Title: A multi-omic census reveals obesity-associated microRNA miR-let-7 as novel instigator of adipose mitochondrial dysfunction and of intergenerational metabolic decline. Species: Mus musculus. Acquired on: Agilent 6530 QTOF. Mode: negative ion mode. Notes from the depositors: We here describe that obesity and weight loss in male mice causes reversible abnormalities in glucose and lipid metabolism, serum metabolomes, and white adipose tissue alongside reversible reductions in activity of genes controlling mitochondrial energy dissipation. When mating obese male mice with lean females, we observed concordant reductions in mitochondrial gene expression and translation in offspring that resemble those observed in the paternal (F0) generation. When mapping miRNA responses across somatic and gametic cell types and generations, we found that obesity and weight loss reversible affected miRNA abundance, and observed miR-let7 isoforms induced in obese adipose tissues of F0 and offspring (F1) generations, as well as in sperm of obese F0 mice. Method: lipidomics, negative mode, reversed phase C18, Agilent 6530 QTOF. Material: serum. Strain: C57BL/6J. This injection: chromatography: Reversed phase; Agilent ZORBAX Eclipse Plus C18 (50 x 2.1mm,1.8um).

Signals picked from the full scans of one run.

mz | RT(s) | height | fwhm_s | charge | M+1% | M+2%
255.360 | 204 | 1.4e3 | 4 | - | - | -
417.318 | 204 | 1.2e3 | 5 | - | - | -
333.274 | 205 | 1.7e3 | 5 | - | - | -
225.003 | 205 | 2.1e3 | 9 | - | - | -
130.942 | 205 | 1.7e3 | 77 | - | - | -
423.145 | 205 | 1.5e3 | 25 | - | - | -
283.032 | 205 | 1.3e3 | 6 | - | - | -
181.068 | 206 | 1.2e3 | 6 | - | - | -
614.441 | 206 | 1.4e3 | 15 | - | - | -
538.995 | 206 | 1.2e3 | 13 | - | - | -
638.437 | 207 | 2.6e3 | 6 | 1 | 44 | -
686.462 | 207 | 2.7e3 | 7 | - | - | -
233.026 | 207 | 1.7e3 | 18 | - | - | -
390.275 | 207 | 1.5e3 | 6 | - | - | -
358.994 | 207 | 1.4e3 | 35 | - | - | -
338.232 | 207 | 1.1e3 | 17 | - | - | -
255.007 | 207 | 1.1e3 | 11 | - | - | -
221.010 | 207 | 1.1e3 | 4 | - | - | -
365.263 | 208 | 1.5e3 | 7 | - | - | -
422.136 | 209 | 1.8e3 | 12 | - | - | -
621.434 | 209 | 1.1e3 | 7 | - | - | -
319.234 | 209 | 1.1e3 | 2 | - | - | -
306.022 | 209 | 1.8e3 | 6 | - | - | -
195.079 | 209 | 1.3e3 | 7 | - | - | -
369.298 | 209 | 1.3e3 | 15 | - | - | -
664.452 | 210 | 1.3e3 | 8 | - | - | -
687.455 | 210 | 1.7e3 | 10 | - | - | -
340.122 | 210 | 1.1e3 | 16 | - | - | -
373.010 | 211 | 1.7e3 | 21 | - | - | -
1370.781 | 211 | 2.1e3 | 5 | 1 | 72 | 40
219.002 | 211 | 1.1e3 | 10 | - | - | -
155.003 | 212 | 1.6e3 | 5 | - | - | -
475.211 | 212 | 1.1e3 | 25 | - | - | -
202.029 | 212 | 1.3e3 | 24 | - | - | -
255.361 | 212 | 1.2e3 | 5 | - | - | -
738.457 | 213 | 1.3e3 | 8 | - | - | -
98.938 | 213 | 1.2e3 | 8 | - | - | -
305.221 | 213 | 1.6e3 | 8 | - | - | -
659.429 | 213 | 1.5e3 | 11 | 1 | 55 | -
703.441 | 213 | 1.2e3 | 9 | - | - | -
377.264 | 214 | 2.2e3 | 6 | - | - | -
639.407 | 214 | 1.6e3 | 5 | - | - | -
283.036 | 214 | 1.6e3 | 16 | - | - | -
588.451 | 214 | 1.4e3 | 11 | - | - | -
791.020 | 214 | 1.1e3 | 26 | - | - | -
849.567 | 214 | 1.1e3 | 6 | - | - | -
627.424 | 215 | 2.1e3 | 6 | - | - | -
217.121 | 215 | 1.8e3 | 6 | - | - | -
226.979 | 215 | 1.1e3 | 7 | - | - | -
234.974 | 215 | 1.1e3 | 23 | - | - | -
628.454 | 216 | 1.5e3 | 5 | - | - | -
225.005 | 216 | 1.4e3 | 2 | - | - | -
538.996 | 217 | 1.6e3 | 27 | - | - | -
171.098 | 217 | 1.3e3 | 15 | - | - | -
233.028 | 218 | 1.8e3 | 7 | - | - | -
983.007 | 219 | 1.2e3 | 62 | - | - | -
630.474 | 219 | 2.7e3 | 7 | 1 | 44 | 23
606.461 | 219 | 2.0e3 | 6 | - | - | -
423.309 | 219 | 1.8e3 | 5 | - | - | -
225.001 | 219 | 1.6e3 | 4 | - | - | -
283.031 | 220 | 1.3e3 | 6 | - | - | -
101.001 | 220 | 1.9e3 | 19 | - | - | -
403.117 | 221 | 1.1e3 | 18 | - | - | -
317.283 | 221 | 1.3e3 | 6 | - | - | -
403.000 | 221 | 1.3e3 | 16 | - | - | -
333.278 | 222 | 2.2e3 | 4 | - | - | -
154.999 | 222 | 1.5e3 | 8 | - | - | -
808.572 | 222 | 1.2e3 | 6 | 1 | 51 | -
239.093 | 223 | 2.9e3 | 11 | - | - | -
677.433 | 223 | 1.8e3 | 6 | 1 | 49 | -
351.247 | 223 | 1.7e3 | 7 | - | - | -
605.254 | 223 | 2.5e3 | 6 | 1 | 41 | -
305.214 | 223 | 2.2e3 | 14 | - | - | -
306.022 | 223 | 1.9e3 | 4 | - | - | -
501.240 | 223 | 1.8e3 | 6 | - | - | -
792.544 | 223 | 1.6e3 | 6 | 1 | 55 | 37
769.263 | 223 | 1.5e3 | 5 | - | - | -
1204.262 | 223 | 1.1e3 | 6 | - | - | -
693.277 | 224 | 2.3e3 | 6 | 1 | 33 | -
753.520 | 224 | 1.6e3 | 4 | 1 | 58 | -
423.141 | 224 | 1.5e3 | 11 | - | - | -
669.460 | 224 | 1.2e3 | 5 | - | - | -
341.216 | 224 | 1.1e3 | 4 | - | - | -
671.516 | 224 | 3.0e3 | 3 | 1 | 56 | -
687.260 | 224 | 2.7e3 | 5 | 1 | 30 | -
276.990 | 224 | 2.6e3 | 67 | - | - | -
381.236 | 224 | 2.3e3 | 6 | - | - | -
368.241 | 224 | 2.2e3 | 6 | - | - | -
605.259 | 224 | 2.2e3 | 5 | 1 | 46 | -
217.121 | 224 | 1.6e3 | 6 | - | - | -
395.275 | 224 | 1.5e3 | 5 | - | - | -
775.282 | 224 | 1.3e3 | 6 | 1 | 45 | -
669.451 | 224 | 1.3e3 | 7 | - | - | -
851.267 | 224 | 1.2e3 | 6 | - | - | -
635.449 | 224 | 1.1e3 | 4 | - | - | -
309.172 | 225 | 2.8e3 | 13 | - | - | -
612.463 | 225 | 2.3e3 | 6 | 1 | 45 | -
612.279 | 225 | 1.3e3 | 6 | - | - | -
297.274 | 225 | 1.1e3 | 8 | - | - | -
602.463 | 225 | 1.1e3 | 9 | - | - | -
